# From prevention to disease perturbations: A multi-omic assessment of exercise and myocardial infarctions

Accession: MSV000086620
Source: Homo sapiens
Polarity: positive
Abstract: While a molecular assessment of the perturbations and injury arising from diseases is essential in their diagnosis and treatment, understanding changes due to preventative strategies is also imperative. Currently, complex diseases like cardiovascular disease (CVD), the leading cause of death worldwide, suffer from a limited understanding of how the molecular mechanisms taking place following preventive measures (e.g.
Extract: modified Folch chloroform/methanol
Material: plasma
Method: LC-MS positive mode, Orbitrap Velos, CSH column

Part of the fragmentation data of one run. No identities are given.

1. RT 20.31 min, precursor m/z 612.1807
147.066 [12]
149.045 [25]
221.085 [51]
222.085 [13]
223.081 [19]
266.999 [19]
268.996 [15]
281.051 [24]
282.052 [12]
283.048 [20]
285.010 [22]
287.007 [16]
299.062 [10]
355.070 [70]
356.071 [39]
357.068 [100]
402.983 [27]
417.035 [14]

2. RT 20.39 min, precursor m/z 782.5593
125.000 [4]
146.982 [27]
184.073 [100]
185.077 [3]
467.254 [2]
577.519 [14]
599.501 [19]
723.494 [5]
782.567 [2]

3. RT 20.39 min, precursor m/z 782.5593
184.086 [21]
185.065 [1]
577.573 [1]
599.578 [17]
723.542 [100]
724.148 [2]

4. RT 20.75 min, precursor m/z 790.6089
125.000 [3]
184.073 [100]
185.077 [41]
186.077 [41]
187.081 [9]
188.082 [1]
649.516 [1]
790.614 [3]

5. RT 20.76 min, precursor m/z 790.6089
184.025 [100]
185.020 [43]
186.034 [43]
187.056 [10]
188.111 [2]
506.369 [1]
527.357 [2]
528.509 [1]
649.524 [12]
731.561 [11]
747.411 [12]

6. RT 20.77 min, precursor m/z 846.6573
184.003 [77]
413.316 [7]
560.481 [3]
562.445 [2]
582.350 [2]
663.660 [16]
748.675 [2]
761.751 [6]
762.710 [2]
776.564 [2]
786.542 [7]
787.627 [80]
788.729 [53]
789.385 [2]
808.660 [100]
809.703 [16]
811.726 [2]
817.531 [5]

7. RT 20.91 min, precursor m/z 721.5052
98.983 [2]
124.999 [2]
146.982 [2]
183.192 [1]
184.073 [100]
185.077 [20]
186.077 [12]
280.299 [14]
281.304 [10]
309.278 [2]
324.859 [1]
435.770 [1]
479.819 [1]
514.544 [1]
551.333 [3]
625.275 [1]
709.622 [1]

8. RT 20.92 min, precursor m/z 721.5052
184.086 [100]
185.045 [15]
186.085 [16]
280.240 [27]
281.305 [5]
282.287 [3]
479.271 [3]
480.265 [4]
575.558 [7]
579.418 [2]
580.661 [2]
596.513 [5]
597.555 [17]
663.607 [8]
670.406 [2]
677.610 [3]
679.638 [2]
703.431 [2]

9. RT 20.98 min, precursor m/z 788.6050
184.037 [100]
185.045 [22]
186.071 [9]
504.305 [2]
525.412 [1]
526.481 [1]
664.577 [6]
729.582 [3]
744.689 [1]
745.542 [5]
758.672 [1]

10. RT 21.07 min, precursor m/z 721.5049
104.107 [1]
125.000 [3]
184.073 [100]
185.077 [30]
186.078 [16]
187.082 [2]
480.344 [1]

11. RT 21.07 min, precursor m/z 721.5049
184.062 [100]
185.060 [27]
186.168 [11]
187.203 [2]
478.823 [4]
479.424 [3]
480.437 [3]
481.503 [2]
482.472 [2]
596.639 [2]
597.778 [4]
663.701 [3]

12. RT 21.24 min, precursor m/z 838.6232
184.054 [100]
185.033 [12]
186.030 [2]
653.616 [1]
654.627 [3]
777.523 [5]
778.605 [25]
779.596 [5]

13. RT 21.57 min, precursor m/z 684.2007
147.066 [12]
149.045 [20]
207.032 [13]
221.084 [39]
223.064 [5]
225.043 [19]
239.095 [8]
266.284 [7]
266.999 [12]
281.051 [19]
285.010 [13]
299.062 [8]
341.018 [100]
355.070 [48]
359.028 [43]
400.985 [15]
429.088 [23]
475.003 [5]

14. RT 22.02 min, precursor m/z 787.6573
184.049 [100]
185.032 [28]
186.077 [9]
769.664 [20]

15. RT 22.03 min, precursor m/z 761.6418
184.029 [100]
184.992 [15]
186.054 [1]
742.597 [15]
743.609 [3]

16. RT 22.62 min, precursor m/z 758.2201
147.066 [24]
149.045 [42]
184.073 [20]
207.032 [12]
221.084 [42]
225.043 [19]
239.095 [8]
266.999 [7]
281.051 [100]
285.009 [8]
299.062 [42]
326.966 [13]
341.018 [73]
344.977 [9]
355.070 [40]
359.029 [30]
415.037 [48]
429.088 [14]

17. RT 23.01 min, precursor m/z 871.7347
95.956 [9]
99.878 [10]
116.862 [9]
147.922 [11]
184.073 [40]
633.367 [13]
688.537 [100]
750.926 [9]

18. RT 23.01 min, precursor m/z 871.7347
633.377 [12]
686.699 [5]
687.665 [8]
688.559 [100]
689.332 [2]
809.871 [3]
812.495 [61]
813.538 [7]
819.911 [2]
825.023 [4]
825.905 [4]
833.205 [2]
835.755 [5]
836.810 [4]
842.233 [2]
852.869 [4]
853.660 [7]
854.670 [5]

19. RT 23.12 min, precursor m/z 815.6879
184.030 [100]
185.106 [25]
186.043 [6]
513.128 [2]
513.932 [2]
604.555 [3]
605.595 [2]
776.635 [1]
786.325 [1]
787.689 [1]
796.838 [9]
797.716 [26]
806.668 [8]

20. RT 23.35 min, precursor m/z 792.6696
125.000 [1]
184.074 [36]
252.269 [12]
253.272 [2]
262.253 [4]
264.269 [100]
265.272 [19]
266.285 [1]
282.279 [12]
283.282 [2]
600.608 [1]
610.593 [2]
612.608 [2]
614.624 [4]
615.628 [2]
630.619 [2]
631.623 [1]
652.601 [2]

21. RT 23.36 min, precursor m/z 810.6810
104.107 [1]
125.000 [4]
146.982 [11]
184.073 [100]
185.077 [3]
262.252 [2]
263.256 [2]
278.283 [2]
587.600 [1]
605.605 [1]
626.582 [10]
627.587 [64]
750.574 [2]
751.580 [28]

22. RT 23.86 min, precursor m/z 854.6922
183.993 [100]
184.998 [6]
186.043 [2]
592.472 [1]
670.675 [1]
671.567 [2]
794.586 [17]
795.566 [18]
824.435 [2]
837.552 [1]

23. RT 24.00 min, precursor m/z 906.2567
147.066 [12]
149.045 [20]
184.073 [100]
185.077 [12]
207.032 [12]
221.085 [43]
225.043 [16]
239.095 [8]
266.999 [12]
281.051 [35]
285.010 [12]
299.062 [15]
341.018 [58]
355.070 [58]
359.029 [26]
400.985 [13]
415.037 [11]
429.089 [18]

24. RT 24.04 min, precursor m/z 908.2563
147.066 [21]
149.045 [40]
184.073 [100]
207.033 [22]
221.084 [70]
222.085 [19]
225.043 [24]
266.999 [18]
281.051 [50]
341.017 [71]
342.018 [29]
343.015 [30]
355.070 [62]
356.070 [31]
357.067 [30]
359.028 [29]
429.089 [19]
633.389 [41]

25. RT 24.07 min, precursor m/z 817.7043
184.073 [100]
185.016 [20]
186.022 [5]
798.676 [14]
799.689 [16]

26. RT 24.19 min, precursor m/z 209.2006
69.025 [2]
139.129 [25]
149.029 [100]
153.191 [4]
166.970 [57]
168.074 [1]
182.227 [26]
191.037 [92]
192.008 [1]

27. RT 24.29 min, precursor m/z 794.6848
104.107 [1]
125.000 [2]
184.073 [54]
252.269 [12]
253.272 [4]
264.269 [100]
265.272 [39]
266.285 [1]
282.279 [11]
283.282 [5]
368.389 [2]
369.392 [1]
612.609 [3]
615.628 [2]
616.639 [2]
617.643 [5]
633.637 [2]
654.616 [1]

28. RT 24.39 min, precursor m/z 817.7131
183.986 [100]
184.986 [3]
693.714 [2]
758.595 [52]
759.489 [1]
798.762 [2]
799.709 [13]
817.708 [82]

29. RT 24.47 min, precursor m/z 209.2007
100.097 [6]
139.117 [24]
149.032 [100]
152.197 [4]
153.132 [5]
166.896 [52]
167.814 [2]
182.203 [25]
191.060 [84]

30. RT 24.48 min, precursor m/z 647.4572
147.117 [1]
189.164 [1]
291.115 [1]
347.178 [5]
348.181 [1]
385.230 [2]
403.240 [1]
441.293 [14]
442.296 [3]
591.397 [3]
592.400 [1]
647.459 [100]

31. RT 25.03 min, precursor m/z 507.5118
135.146 [1]
139.125 [1]
167.165 [1]
181.194 [1]
209.213 [1]
223.237 [1]
251.231 [1]
265.267 [1]
279.268 [1]
293.316 [1]
307.318 [1]
335.358 [1]
415.441 [4]
417.467 [3]
433.451 [19]
435.461 [3]
453.441 [100]
454.126 [2]

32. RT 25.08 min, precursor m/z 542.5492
193.228 [22]
197.179 [23]
225.008 [41]
243.019 [21]
253.037 [34]
256.263 [79]
257.267 [52]
261.078 [19]
271.046 [41]
283.261 [35]
284.270 [27]
285.299 [44]
292.354 [18]
311.296 [44]
312.298 [55]
500.321 [100]
501.322 [45]

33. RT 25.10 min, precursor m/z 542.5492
257.299 [13]
285.313 [7]
311.132 [7]
355.249 [6]
416.484 [7]
430.033 [6]
457.195 [10]
458.150 [6]
482.356 [13]
483.351 [17]
484.381 [18]
495.402 [22]
500.267 [9]
506.473 [7]
507.396 [41]
524.409 [48]
525.478 [100]
533.810 [9]

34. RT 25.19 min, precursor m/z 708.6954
411.294 [5]
536.539 [4]
547.311 [3]
580.388 [3]
581.376 [6]
582.387 [5]
607.441 [3]
631.837 [3]
632.605 [54]
648.482 [3]
650.610 [100]
651.567 [5]
654.509 [3]
663.530 [15]
672.565 [7]
673.563 [12]
690.521 [32]
691.593 [24]

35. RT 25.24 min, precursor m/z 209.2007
100.130 [7]
139.084 [24]
149.035 [100]
166.214 [5]
167.143 [50]
182.222 [29]
190.192 [3]
191.056 [80]

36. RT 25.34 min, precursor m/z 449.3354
86.089 [18]
100.124 [12]
141.114 [100]
142.173 [85]
288.263 [4]
289.166 [33]
290.143 [94]
291.181 [83]
293.092 [7]
307.246 [9]
308.183 [37]
309.294 [35]
321.296 [5]
389.396 [13]
391.064 [15]
393.145 [10]
430.655 [4]
431.331 [37]

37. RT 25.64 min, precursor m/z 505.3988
252.988 [42]
268.335 [7]
269.153 [7]
281.183 [10]
282.156 [9]
379.308 [12]
428.711 [8]
445.256 [23]
446.149 [19]
447.245 [21]
461.329 [19]
463.297 [8]
469.126 [15]
470.151 [10]
487.215 [78]
488.309 [31]
496.842 [100]
497.477 [26]

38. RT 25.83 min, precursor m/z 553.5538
95.085 [33]
101.863 [29]
109.101 [36]
149.019 [36]
152.178 [31]
209.153 [25]
313.180 [100]
397.362 [28]
452.154 [31]
491.892 [29]
501.306 [31]
553.550 [94]

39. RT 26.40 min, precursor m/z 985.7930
184.075 [6]
190.142 [6]
247.004 [6]
331.137 [6]
356.117 [6]
563.867 [6]
620.480 [8]
637.739 [6]
731.488 [17]
732.495 [36]
732.625 [7]
733.479 [43]
734.476 [9]
847.429 [6]
900.714 [100]
925.724 [35]
938.697 [25]
939.691 [14]

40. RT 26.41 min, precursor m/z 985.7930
663.801 [2]
681.602 [4]
705.524 [2]
732.559 [3]
733.559 [6]
775.616 [2]
873.722 [3]
899.817 [27]
900.763 [100]
924.761 [17]
925.794 [32]
926.767 [20]
927.857 [16]
938.748 [9]
939.801 [6]
967.072 [7]
967.973 [6]
968.943 [4]

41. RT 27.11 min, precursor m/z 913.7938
95.085 [100]
96.976 [56]
136.947 [63]
141.056 [74]
187.920 [66]
204.935 [71]
246.014 [64]
281.151 [72]
368.906 [76]
427.716 [61]
446.763 [88]
591.521 [83]
682.576 [70]
777.982 [72]
787.622 [67]
817.965 [65]

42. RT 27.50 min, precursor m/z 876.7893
339.798 [1]
576.055 [100]
576.763 [100]
577.479 [71]
578.417 [52]
579.455 [17]
580.552 [1]
601.770 [26]
602.672 [65]
603.562 [50]
604.467 [64]
605.416 [23]
606.499 [2]
840.757 [6]
841.743 [4]
858.748 [51]
859.688 [32]
860.712 [3]

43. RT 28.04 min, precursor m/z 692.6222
215.244 [3]
233.222 [6]
243.186 [4]
247.167 [4]
349.428 [5]
369.368 [72]
370.379 [100]
371.459 [82]
454.322 [3]
471.521 [5]
572.438 [4]
615.469 [3]
634.610 [4]
669.110 [6]
673.613 [7]
674.902 [29]
675.638 [58]
683.191 [4]

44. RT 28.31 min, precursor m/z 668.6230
203.209 [1]
204.251 [3]
218.270 [2]
311.385 [3]
369.356 [59]
370.381 [100]
371.451 [87]
501.417 [1]
633.392 [3]
650.803 [4]
651.741 [15]
659.695 [2]

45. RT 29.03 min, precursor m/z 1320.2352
447.048 [26]
767.812 [14]
885.866 [28]
1067.739 [18]
1229.054 [10]
1243.123 [36]
1244.286 [49]
1259.270 [17]
1267.327 [50]
1269.316 [37]
1280.304 [72]
1284.217 [100]
1302.249 [66]
1303.245 [42]

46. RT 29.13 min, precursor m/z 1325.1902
569.457 [12]
674.813 [27]
777.960 [13]
977.142 [10]
1006.812 [12]
1143.253 [11]
1152.216 [13]
1193.092 [15]
1210.795 [11]
1252.954 [17]
1270.224 [20]
1271.057 [12]
1279.053 [10]
1280.366 [11]
1294.427 [47]
1295.197 [100]
1307.783 [13]
1314.919 [14]

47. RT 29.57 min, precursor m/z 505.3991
269.124 [15]
329.206 [11]
386.915 [23]
393.117 [12]
406.163 [12]
420.669 [19]
431.354 [12]
436.794 [11]
445.333 [26]
447.170 [60]
448.056 [20]
464.337 [11]
469.489 [31]
470.956 [13]
487.484 [68]
488.499 [29]
489.370 [11]
496.957 [100]

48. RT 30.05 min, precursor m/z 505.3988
253.025 [13]
329.077 [8]
377.818 [8]
379.234 [8]
387.043 [20]
389.265 [10]
403.293 [8]
404.435 [11]
420.053 [22]
421.064 [11]
447.153 [26]
448.165 [12]
459.504 [10]
469.248 [18]
487.406 [72]
488.338 [23]
489.040 [12]
497.008 [100]

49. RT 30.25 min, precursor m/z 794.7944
297.365 [17]
325.324 [48]
339.368 [16]
353.332 [67]
367.405 [13]
381.377 [33]
395.424 [12]
409.442 [22]
423.423 [29]
437.462 [17]
451.472 [54]
465.458 [21]
479.512 [100]
493.552 [25]
507.537 [78]
521.590 [21]
535.605 [35]
777.508 [10]

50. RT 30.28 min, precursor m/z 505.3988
253.072 [27]
343.259 [16]
386.764 [27]
389.099 [32]
417.305 [15]
419.966 [35]
445.153 [31]
446.086 [38]
447.054 [31]
447.946 [24]
461.108 [22]
463.104 [19]
464.120 [13]
486.669 [24]
487.402 [91]
488.306 [33]
496.866 [100]
497.469 [54]

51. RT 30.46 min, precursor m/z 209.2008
69.063 [2]
100.139 [8]
139.117 [23]
149.001 [100]
152.169 [3]
153.093 [6]
167.035 [55]
182.196 [29]
191.010 [81]
206.206 [1]

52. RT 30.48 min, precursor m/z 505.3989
252.979 [8]
329.167 [16]
393.025 [6]
400.980 [6]
411.281 [6]
419.972 [8]
421.207 [7]
422.805 [7]
445.191 [34]
446.241 [16]
447.045 [22]
447.972 [12]
469.417 [11]
479.327 [6]
486.527 [8]
487.502 [46]
488.364 [21]
497.000 [100]

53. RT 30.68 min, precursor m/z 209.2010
69.031 [2]
100.111 [8]
135.067 [1]
139.093 [29]
148.969 [100]
152.198 [3]
153.163 [3]
163.042 [1]
166.976 [63]
182.189 [32]
190.966 [85]

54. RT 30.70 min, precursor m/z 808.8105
311.244 [13]
325.389 [7]
339.299 [56]
353.389 [17]
367.399 [59]
381.429 [6]
395.377 [43]
409.419 [6]
423.402 [70]
437.451 [8]
451.454 [74]
465.438 [13]
479.470 [100]
493.495 [29]
507.500 [97]
521.540 [19]
535.529 [31]
790.462 [8]

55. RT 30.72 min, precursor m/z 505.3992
253.055 [12]
387.091 [20]
388.075 [16]
389.016 [20]
419.959 [22]
420.948 [26]
429.214 [15]
444.977 [28]
446.213 [17]
447.192 [52]
462.258 [11]
463.305 [15]
469.513 [24]
486.819 [23]
487.590 [97]
488.469 [38]
496.834 [100]
497.443 [66]

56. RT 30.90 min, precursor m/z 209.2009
139.083 [24]
149.014 [100]
152.167 [4]
153.157 [4]
167.042 [58]
190.995 [92]

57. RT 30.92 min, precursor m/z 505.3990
310.975 [6]
329.242 [13]
363.235 [6]
387.010 [16]
388.016 [8]
389.084 [8]
420.095 [15]
420.843 [7]
445.168 [47]
446.197 [13]
447.085 [46]
448.132 [12]
469.243 [10]
487.368 [42]
488.288 [33]
496.829 [85]
497.507 [33]
505.405 [100]

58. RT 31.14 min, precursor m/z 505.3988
329.136 [17]
364.885 [14]
387.231 [15]
389.230 [11]
419.755 [15]
420.886 [12]
423.064 [13]
445.260 [44]
446.270 [9]
447.140 [37]
448.139 [11]
461.349 [8]
463.038 [15]
468.872 [10]
487.299 [42]
488.358 [30]
496.898 [95]
505.397 [100]

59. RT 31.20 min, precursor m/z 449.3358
141.101 [88]
142.182 [65]
211.041 [7]
289.275 [58]
290.221 [100]
291.160 [95]
292.912 [11]
307.187 [6]
308.194 [37]
309.231 [36]
351.289 [6]
364.964 [9]
367.071 [7]
389.174 [14]
390.880 [18]
393.113 [8]
431.464 [35]
433.039 [11]

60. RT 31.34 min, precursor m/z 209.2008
139.097 [22]
148.999 [100]
152.179 [3]
153.173 [4]
167.037 [53]
168.104 [1]
182.173 [33]
190.998 [89]
206.193 [1]

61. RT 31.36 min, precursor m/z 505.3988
297.211 [8]
364.816 [10]
374.888 [10]
384.422 [9]
386.977 [13]
388.887 [20]
389.954 [16]
417.057 [11]
419.951 [13]
420.924 [20]
445.185 [32]
446.264 [8]
447.138 [48]
448.159 [7]
487.264 [70]
488.334 [29]
496.859 [100]
497.528 [45]

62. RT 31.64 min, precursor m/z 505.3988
329.311 [17]
375.460 [20]
384.982 [14]
386.953 [26]
388.973 [15]
389.992 [12]
420.923 [13]
445.319 [25]
446.455 [27]
447.330 [39]
461.227 [14]
463.498 [18]
469.446 [13]
487.268 [74]
488.293 [29]
497.144 [98]
497.848 [14]
505.392 [100]

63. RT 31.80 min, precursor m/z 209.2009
139.093 [22]
148.987 [100]
153.189 [5]
167.065 [57]
182.224 [31]
191.029 [82]

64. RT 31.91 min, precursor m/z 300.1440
123.087 [33]
210.092 [18]
218.257 [27]
227.993 [45]
240.089 [100]
244.815 [32]
254.037 [16]
265.146 [20]
282.267 [62]
283.232 [72]

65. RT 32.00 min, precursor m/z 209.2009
69.082 [2]
100.131 [7]
139.108 [30]
148.970 [100]
153.135 [4]
166.929 [61]
167.906 [2]
182.170 [35]
190.957 [93]

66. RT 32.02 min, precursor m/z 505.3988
253.114 [15]
329.235 [7]
351.397 [7]
363.021 [7]
387.288 [9]
389.027 [10]
419.984 [16]
421.028 [28]
423.213 [10]
436.951 [16]
446.759 [41]
447.691 [27]
460.960 [8]
463.209 [9]
468.969 [8]
486.530 [9]
487.427 [73]
497.083 [100]

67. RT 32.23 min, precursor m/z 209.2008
139.101 [26]
149.004 [100]
152.155 [5]
153.183 [5]
167.017 [52]
182.175 [28]
190.993 [95]
192.137 [1]

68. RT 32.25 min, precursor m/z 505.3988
331.228 [12]
386.394 [10]
387.257 [13]
389.075 [26]
393.204 [9]
422.961 [19]
445.317 [38]
446.408 [28]
447.231 [51]
448.016 [22]
459.272 [9]
461.754 [10]
463.058 [9]
469.368 [14]
487.355 [47]
488.387 [25]
496.881 [100]
497.544 [16]

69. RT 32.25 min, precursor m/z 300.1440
108.101 [20]
137.173 [31]
171.110 [81]
189.218 [11]
211.229 [20]
217.170 [29]
239.939 [29]
254.216 [35]
255.161 [23]
282.260 [100]
283.085 [70]

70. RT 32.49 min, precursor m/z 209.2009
69.071 [1]
83.110 [1]
139.106 [24]
149.024 [100]
167.050 [51]
167.941 [2]
182.178 [30]
190.993 [89]
206.219 [1]

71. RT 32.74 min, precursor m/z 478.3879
109.101 [6]
128.954 [13]
162.955 [6]
167.993 [100]
201.047 [8]
206.081 [5]
211.003 [7]
242.922 [5]
311.992 [6]
317.697 [7]
319.329 [6]
460.234 [11]
475.469 [6]

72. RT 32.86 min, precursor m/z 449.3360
85.092 [32]
99.060 [23]
141.107 [79]
142.123 [82]
149.087 [10]
289.007 [29]
290.138 [100]
291.112 [100]
308.192 [25]
309.251 [23]
312.955 [7]
363.931 [12]
367.121 [10]
389.047 [19]
391.114 [16]
393.141 [11]
430.421 [8]
431.382 [19]

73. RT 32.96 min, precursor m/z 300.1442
110.018 [40]
171.119 [12]
180.095 [31]
183.067 [16]
183.959 [33]
223.024 [60]
240.111 [34]
255.180 [10]
258.194 [30]
272.156 [20]
281.210 [32]
282.257 [100]
283.042 [32]
297.303 [9]

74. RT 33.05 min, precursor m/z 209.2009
139.109 [29]
149.044 [100]
166.135 [4]
167.011 [58]
182.213 [31]
191.030 [92]
